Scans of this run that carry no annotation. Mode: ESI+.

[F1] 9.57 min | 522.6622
133.080|49
184.882|40
247.203|43
270.316|70
303.193|42
342.769|38
381.166|48
398.191|46
430.915|46
442.292|39
456.751|42
486.296|39
503.294|47
503.334|42
516.989|44
519.572|48
520.325|40
520.585|100

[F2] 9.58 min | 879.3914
172.115|22
226.951|7
227.089|7
268.063|8
305.105|8
356.056|7
362.919|7
388.847|7
409.086|7
430.911|8
471.104|100
472.104|23
473.105|56
474.103|21
475.095|13
683.912|6
877.366|7
877.596|6

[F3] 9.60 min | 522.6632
144.933|68
159.079|42
177.118|55
184.890|38
252.880|58
270.312|100
270.968|56
317.897|40
320.859|37
437.234|38
469.927|36
495.476|48
505.341|40
520.322|46

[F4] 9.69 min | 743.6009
226.954|100
265.959|37
284.878|27
362.926|27
375.982|24
385.210|27
429.195|27
430.912|49
441.920|28
445.097|32
469.927|33
554.858|31
556.490|29
609.785|26
657.118|32
740.272|29
741.041|26
741.450|34

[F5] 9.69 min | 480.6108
145.053|85
213.143|67
219.020|71
221.137|100
228.269|96
240.269|85
256.300|69
262.921|69
270.307|69
276.159|88
292.063|67
312.326|90
337.134|94
401.717|87
441.296|75

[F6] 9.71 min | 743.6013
128.957|72
226.949|100
229.052|37
263.974|39
362.927|62
385.234|68
423.168|44
430.914|58
523.203|43
523.590|47
536.782|43
537.907|56
568.227|39
608.140|38
613.787|40
632.429|50
677.496|59
743.597|76

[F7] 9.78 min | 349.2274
160.138|72
188.127|58
218.173|77
299.898|56
306.895|59
307.265|88
326.945|98
331.291|55
347.164|98
347.254|100
347.287|66

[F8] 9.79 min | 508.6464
166.090|76
188.103|96
210.115|71
213.123|79
226.959|60
247.088|64
248.084|57
256.296|53
263.134|55
293.139|53
295.988|76
342.184|53
373.211|53
407.197|64
421.214|57
471.100|100
503.612|55
506.564|84

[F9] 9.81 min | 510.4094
144.076|7
156.181|6
254.145|7
270.315|7
289.177|7
329.183|6
373.209|7
373.721|7
401.223|6
453.279|6
471.326|6
473.103|7
496.403|6
499.848|6
507.319|13
508.327|19
508.386|6
508.580|100

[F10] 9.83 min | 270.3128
97.882|84
111.117|72
134.999|70
137.093|72
137.130|91
190.003|100
204.978|67
208.218|70
226.145|91
229.211|61
237.145|63
252.266|61
252.292|65
267.276|65
268.201|79

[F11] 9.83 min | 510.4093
166.092|11
166.123|10
174.935|9
183.039|9
197.973|11
232.137|9
243.153|11
347.161|10
373.205|9
439.238|9
443.930|11
476.303|10
499.356|15
507.325|15
507.796|9
507.867|11
508.323|23
508.582|100

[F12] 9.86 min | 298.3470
116.942|95
134.104|77
153.085|100
182.895|93
184.888|46
189.095|77
212.003|66
215.886|75
254.186|71
257.241|63
261.211|95
283.171|88

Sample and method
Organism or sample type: Cyanobacteria
MS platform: maXis
Preparation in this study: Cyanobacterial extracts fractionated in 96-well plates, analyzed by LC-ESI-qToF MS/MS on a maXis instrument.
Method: LC-ESI-qToF MS/MS, maXis
Study: Cyanobacteria
